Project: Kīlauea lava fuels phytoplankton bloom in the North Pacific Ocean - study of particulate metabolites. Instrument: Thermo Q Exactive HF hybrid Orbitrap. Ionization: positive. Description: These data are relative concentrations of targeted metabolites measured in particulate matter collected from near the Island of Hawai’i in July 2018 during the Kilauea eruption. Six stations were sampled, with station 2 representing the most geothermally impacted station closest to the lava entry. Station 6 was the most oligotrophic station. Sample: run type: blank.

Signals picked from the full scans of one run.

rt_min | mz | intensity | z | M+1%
15.62 | 164.9206 | 3.9e4 | - | -
15.66 | 105.0451 | 1.0e5 | - | -
15.69 | 94.5466 | 9.0e4 | - | -
15.70 | 111.0206 | 3.3e5 | - | -
15.72 | 105.0451 | 1.0e5 | - | -
15.75 | 198.8622 | 3.4e4 | - | -
15.75 | 94.5462 | 8.2e4 | - | -
15.76 | 568.5669 | 4.0e4 | - | -
15.79 | 105.0451 | 9.9e4 | - | -
15.81 | 94.5464 | 8.1e4 | - | -
15.88 | 105.0451 | 1.0e5 | - | -
15.92 | 111.0206 | 3.0e5 | - | -
15.94 | 144.9678 | 3.5e4 | - | -
15.95 | 196.8652 | 3.6e4 | - | -
15.98 | 714.0645 | 3.8e4 | - | -
16.03 | 94.5460 | 1.0e5 | - | -
16.04 | 91.0296 | 1.2e5 | - | -
16.06 | 111.0206 | 2.8e5 | - | -
16.06 | 144.9679 | 3.7e4 | - | -
16.07 | 94.5468 | 8.9e4 | - | -
16.08 | 105.0451 | 9.0e4 | - | -
16.09 | 354.9321 | 6.6e4 | - | -
16.09 | 144.9958 | 4.7e4 | - | -
16.10 | 111.0206 | 2.6e5 | - | -
16.11 | 94.5462 | 9.1e4 | - | -
16.14 | 105.0451 | 9.7e4 | - | -
16.14 | 111.0206 | 2.6e5 | - | -
16.20 | 94.5466 | 9.1e4 | - | -
16.25 | 105.0451 | 9.0e4 | - | -
16.31 | 314.8679 | 3.6e4 | - | -
16.39 | 94.5459 | 8.9e4 | - | -
16.41 | 105.0451 | 9.0e4 | - | -
16.42 | 144.9679 | 3.6e4 | - | -
16.46 | 94.5462 | 8.9e4 | - | -
16.49 | 297.9359 | 6.9e4 | - | -
16.51 | 94.5466 | 1.0e5 | - | -
16.52 | 144.9676 | 3.2e4 | - | -
16.54 | 724.9752 | 3.5e4 | - | -
16.55 | 182.0330 | 1.3e5 | - | -
16.58 | 94.5461 | 1.0e5 | - | -
16.59 | 105.0451 | 9.2e4 | - | -
16.60 | 248.1700 | 3.9e4 | - | -
16.62 | 144.9962 | 3.8e4 | - | -
16.64 | 114.5587 | 1.3e5 | - | -
16.65 | 349.1834 | 3.4e4 | - | -
16.66 | 184.0302 | 5.3e4 | - | -
16.66 | 144.9964 | 3.2e4 | - | -
16.68 | 94.5460 | 8.7e4 | - | -
16.68 | 224.9885 | 5.6e4 | - | -
16.68 | 111.0206 | 2.0e5 | - | -
16.77 | 94.5467 | 7.9e4 | - | -
16.83 | 261.1309 | 3.2e4 | - | -
16.84 | 152.0567 | 6.2e4 | - | -
16.84 | 198.9652 | 4.2e4 | - | -
16.85 | 167.1543 | 8.6e4 | 1 | 15
16.87 | 305.1571 | 4.0e4 | - | -
16.90 | 94.5459 | 8.9e4 | - | -
16.93 | 94.5461 | 7.2e4 | - | -
17.00 | 94.5463 | 7.5e4 | - | -
17.09 | 177.0435 | 3.5e4 | - | -
17.10 | 94.5463 | 7.3e4 | - | -
17.11 | 144.9690 | 3.3e4 | - | -
17.12 | 196.0069 | 4.3e4 | - | -
17.12 | 144.9961 | 4.1e4 | - | -
17.13 | 200.9622 | 3.5e4 | - | -
17.14 | 94.5461 | 7.4e4 | - | -
17.15 | 104.1074 | 1.7e5 | - | -
17.16 | 144.9679 | 3.6e4 | - | -
17.20 | 103.9559 | 3.0e5 | - | -
17.23 | 194.0098 | 5.4e4 | - | -
17.25 | 94.5465 | 6.4e4 | - | -
17.25 | 144.9956 | 4.7e4 | - | -
17.28 | 94.5463 | 6.2e4 | - | -
17.29 | 158.1540 | 8.7e4 | 1 | 12
17.37 | 144.9678 | 3.6e4 | - | -
17.40 | 103.9559 | 3.0e5 | - | -
17.42 | 144.9959 | 4.0e4 | - | -
17.48 | 94.5463 | 5.5e4 | - | -
17.49 | 144.9958 | 3.6e4 | - | -
17.58 | 717.0614 | 1.4e5 | 1 | 6
17.58 | 250.9879 | 8.5e4 | - | -
17.65 | 169.0886 | 3.6e4 | - | -
17.65 | 110.5220 | 5.8e4 | - | -
17.66 | 140.1434 | 3.4e4 | - | -
17.67 | 271.2744 | 3.4e4 | - | -
17.69 | 336.0532 | 5.3e4 | - | -
17.69 | 144.9957 | 4.5e4 | - | -
17.69 | 715.0644 | 2.6e5 | - | -
17.70 | 136.0216 | 1.6e5 | - | -
17.70 | 342.0445 | 3.5e4 | - | -
17.71 | 110.5220 | 4.4e4 | - | -
17.71 | 179.0406 | 3.5e4 | - | -
17.72 | 718.0228 | 1.2e5 | - | -
17.73 | 340.0474 | 8.1e4 | - | -
17.74 | 713.0673 | 3.2e5 | - | -
17.74 | 709.0733 | 1.5e5 | - | -
17.74 | 343.0058 | 7.2e4 | - | -
17.74 | 719.0585 | 6.7e4 | - | -
17.74 | 103.9559 | 3.3e5 | - | -
17.74 | 338.0503 | 1.0e5 | - | -
